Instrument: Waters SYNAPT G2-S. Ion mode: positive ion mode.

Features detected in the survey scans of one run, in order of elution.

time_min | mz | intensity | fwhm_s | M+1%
13.58 | 162.072 | 4.9e2 | 54 | -
13.58 | 469.337 | 4.8e2 | 34 | -
13.58 | 138.060 | 4.7e2 | 92 | -
13.58 | 354.288 | 4.5e2 | 34 | -
13.58 | 396.213 | 3.5e2 | 25 | -
13.58 | 194.115 | 3.1e2 | 19 | -
13.62 | 121.056 | 4.8e2 | 68 | -
13.62 | 169.103 | 4.2e2 | 25 | -
13.62 | 535.354 | 4.1e2 | 19 | -
13.62 | 164.094 | 3.8e2 | 17 | -
13.62 | 209.097 | 3.1e2 | 27 | -
13.62 | 702.441 | 2.4e2 | 21 | -
13.65 | 734.561 | 4.9e2 | 17 | -
13.65 | 68.042 | 3.6e2 | 63 | -
13.71 | 205.141 | 4.8e2 | 42 | -
13.71 | 154.128 | 4.8e2 | 87 | -
13.71 | 166.092 | 4.6e2 | 72 | -
13.71 | 222.131 | 3.3e2 | 21 | -
13.71 | 219.156 | 2.9e2 | 19 | -
13.71 | 94.058 | 2.7e2 | 13 | -
13.74 | 548.441 | 4.6e2 | 15 | -
13.74 | 721.544 | 4.1e2 | 58 | -
13.74 | 152.093 | 4.0e2 | 29 | -
13.74 | 133.069 | 3.7e2 | 65 | -
13.74 | 539.926 | 3.6e2 | 21 | -
13.74 | 208.115 | 3.5e2 | 34 | -
13.74 | 732.608 | 2.4e2 | 21 | -
13.74 | 249.142 | 2.3e2 | 23 | -
13.77 | 467.382 | 5.0e2 | 32 | -
13.77 | 677.461 | 4.5e2 | 46 | -
13.81 | 203.125 | 5.0e2 | 77 | -
13.81 | 451.307 | 4.0e2 | 19 | -
13.81 | 357.244 | 3.9e2 | 25 | -
13.81 | 119.054 | 3.9e2 | 25 | -
13.81 | 96.049 | 3.8e2 | 41 | -
13.81 | 249.181 | 3.7e2 | 29 | -
13.84 | 457.302 | 4.4e2 | 31 | -
13.84 | 455.347 | 4.3e2 | 48 | -
13.84 | 99.085 | 2.8e2 | 19 | -
13.84 | 108.075 | 2.7e2 | 23 | -
13.84 | 841.326 | 2.7e2 | 27 | -
13.87 | 146.065 | 4.9e2 | 44 | -
13.87 | 191.088 | 4.7e2 | 25 | -
13.87 | 256.129 | 3.6e2 | 25 | -
13.87 | 548.940 | 3.2e2 | 13 | -
13.93 | 661.522 | 5.1e2 | 44 | -
13.93 | 174.073 | 4.6e2 | 17 | -
13.93 | 397.300 | 3.8e2 | 29 | -
13.93 | 649.426 | 3.6e2 | 15 | -
13.93 | 458.287 | 3.4e2 | 15 | -
13.93 | 395.174 | 3.1e2 | 23 | -
13.93 | 759.580 | 3.0e2 | 42 | -
13.93 | 752.099 | 2.8e2 | 27 | -
13.93 | 110.076 | 2.6e2 | 19 | -
13.96 | 245.149 | 4.6e2 | 87 | -
13.96 | 322.182 | 4.4e2 | 31 | -
13.96 | 150.084 | 4.3e2 | 31 | -
13.96 | 203.099 | 3.9e2 | 34 | -
13.96 | 150.071 | 3.8e2 | 25 | -
13.96 | 113.101 | 3.8e2 | 38 | -
14.00 | 703.479 | 4.4e2 | 23 | -
14.03 | 380.228 | 5.1e2 | 13 | -
14.03 | 215.100 | 5.0e2 | 63 | -
14.03 | 166.128 | 5.0e2 | 78 | -
14.03 | 823.354 | 4.4e2 | 13 | -
14.03 | 164.076 | 3.9e2 | 53 | -
14.03 | 350.260 | 3.8e2 | 19 | -
14.03 | 174.143 | 3.6e2 | 41 | -
14.06 | 620.527 | 4.8e2 | 19 | -
14.06 | 720.560 | 4.5e2 | 23 | 67
14.06 | 702.524 | 4.4e2 | 19 | -
14.06 | 751.604 | 4.3e2 | 56 | -
14.06 | 152.095 | 4.2e2 | 15 | -
14.06 | 735.548 | 3.9e2 | 25 | -
14.06 | 427.313 | 3.7e2 | 50 | -
14.06 | 176.112 | 3.4e2 | 75 | -
14.06 | 355.288 | 2.5e2 | 15 | -
14.12 | 723.076 | 5.1e2 | 22 | 107
14.12 | 214.103 | 5.0e2 | 25 | -
14.12 | 256.262 | 4.7e2 | 11 | -
14.12 | 368.275 | 4.6e2 | 15 | -
14.12 | 208.151 | 4.0e2 | 111 | -
14.12 | 373.188 | 3.4e2 | 23 | -
14.12 | 127.080 | 3.3e2 | 34 | -
14.12 | 787.619 | 3.0e2 | 9 | -
14.15 | 105.026 | 4.7e2 | 52 | -
14.15 | 745.623 | 4.3e2 | 53 | -
14.15 | 180.108 | 4.1e2 | 27 | -
14.15 | 137.084 | 3.1e2 | 15 | -
14.15 | 316.251 | 2.8e2 | 35 | -
14.19 | 425.335 | 4.7e2 | 25 | -
14.19 | 656.569 | 4.3e2 | 33 | -
14.19 | 295.201 | 3.7e2 | 19 | -
14.19 | 654.624 | 3.4e2 | 15 | -
14.19 | 455.319 | 2.8e2 | 8 | -
14.22 | 479.282 | 4.4e2 | 50 | -
14.22 | 357.240 | 4.4e2 | 34 | -
14.22 | 687.225 | 4.2e2 | 40 | -
14.22 | 185.077 | 3.1e2 | 13 | -
14.22 | 765.519 | 2.9e2 | 23 | -
14.22 | 230.245 | 2.8e2 | 21 | -
14.25 | 587.563 | 4.6e2 | 18 | -
14.25 | 384.269 | 4.3e2 | 46 | -
14.25 | 607.376 | 4.1e2 | 16 | -
14.25 | 947.242 | 4.1e2 | 21 | -
14.25 | 154.112 | 3.9e2 | 17 | -
14.25 | 396.217 | 3.8e2 | 25 | -
14.25 | 664.484 | 3.2e2 | 25 | -
14.25 | 720.538 | 2.9e2 | 15 | -
14.25 | 707.499 | 2.9e2 | 20 | -
14.29 | 215.121 | 4.3e2 | 49 | -
14.29 | 146.991 | 4.0e2 | 40 | -
14.29 | 178.129 | 3.9e2 | 25 | -
14.29 | 906.763 | 3.6e2 | 15 | -
14.29 | 697.679 | 3.2e2 | 23 | -
14.29 | 351.101 | 3.2e2 | 17 | -
14.29 | 399.254 | 2.1e2 | 15 | -
14.34 | 593.360 | 4.3e2 | 19 | -
14.34 | 68.042 | 4.1e2 | 31 | -
14.34 | 165.071 | 3.6e2 | 17 | -
14.34 | 241.066 | 3.5e2 | 10 | -
14.37 | 523.484 | 4.8e2 | 52 | -
14.37 | 565.585 | 4.6e2 | 15 | -
14.37 | 430.250 | 4.4e2 | 12 | -
14.37 | 476.177 | 4.3e2 | 15 | -
14.37 | 565.399 | 3.8e2 | 13 | -
14.37 | 677.541 | 3.5e2 | 18 | -
14.37 | 470.340 | 3.4e2 | 19 | -
14.37 | 135.085 | 3.3e2 | 50 | -
14.37 | 249.183 | 3.0e2 | 15 | -
14.37 | 367.266 | 2.5e2 | 19 | -
14.39 | 993.818 | 4.9e2 | 23 | -
14.39 | 394.878 | 4.5e2 | 9 | -
14.39 | 232.806 | 4.1e2 | 15 | -
14.39 | 313.215 | 3.7e2 | 25 | -
14.39 | 701.429 | 3.6e2 | 19 | -
14.39 | 901.728 | 3.5e2 | 23 | 75
14.39 | 803.649 | 3.4e2 | 17 | -
14.39 | 114.084 | 3.1e2 | 25 | -
14.42 | 946.239 | 5.0e2 | 21 | -
14.42 | 250.177 | 4.5e2 | 13 | -
14.42 | 707.541 | 4.5e2 | 21 | -
14.42 | 587.568 | 4.5e2 | 21 | -
14.42 | 905.755 | 3.9e2 | 21 | -
14.45 | 273.166 | 5.1e2 | 18 | -
14.45 | 125.065 | 4.8e2 | 12 | -
14.45 | 613.076 | 4.6e2 | 27 | -
14.45 | 158.958 | 4.4e2 | 9 | -
14.45 | 261.130 | 4.1e2 | 19 | -
14.45 | 471.296 | 4.0e2 | 15 | -
14.45 | 705.493 | 3.6e2 | 15 | -
14.45 | 610.200 | 3.5e2 | 18 | -
14.45 | 455.346 | 3.1e2 | 7 | -
14.48 | 945.238 | 4.6e2 | 19 | -
14.48 | 773.547 | 3.5e2 | 9 | -
14.48 | 597.102 | 3.0e2 | 36 | -
14.51 | 229.117 | 4.9e2 | 14 | -
14.51 | 411.148 | 3.3e2 | 23 | -
14.51 | 247.164 | 3.2e2 | 21 | -
14.51 | 706.523 | 3.2e2 | 27 | -
14.51 | 459.286 | 2.5e2 | 23 | -
14.57 | 395.174 | 3.1e2 | 17 | -
14.60 | 82.006 | 4.7e2 | 8 | -
14.60 | 245.877 | 4.6e2 | 10 | -
14.60 | 97.947 | 3.8e2 | 10 | -
14.67 | 143.990 | 4.8e2 | 8 | -
14.70 | 219.051 | 2.1e2 | 14 | -
14.78 | 96.930 | 2.3e2 | 14 | -
14.81 | 174.123 | 2.6e2 | 18 | -
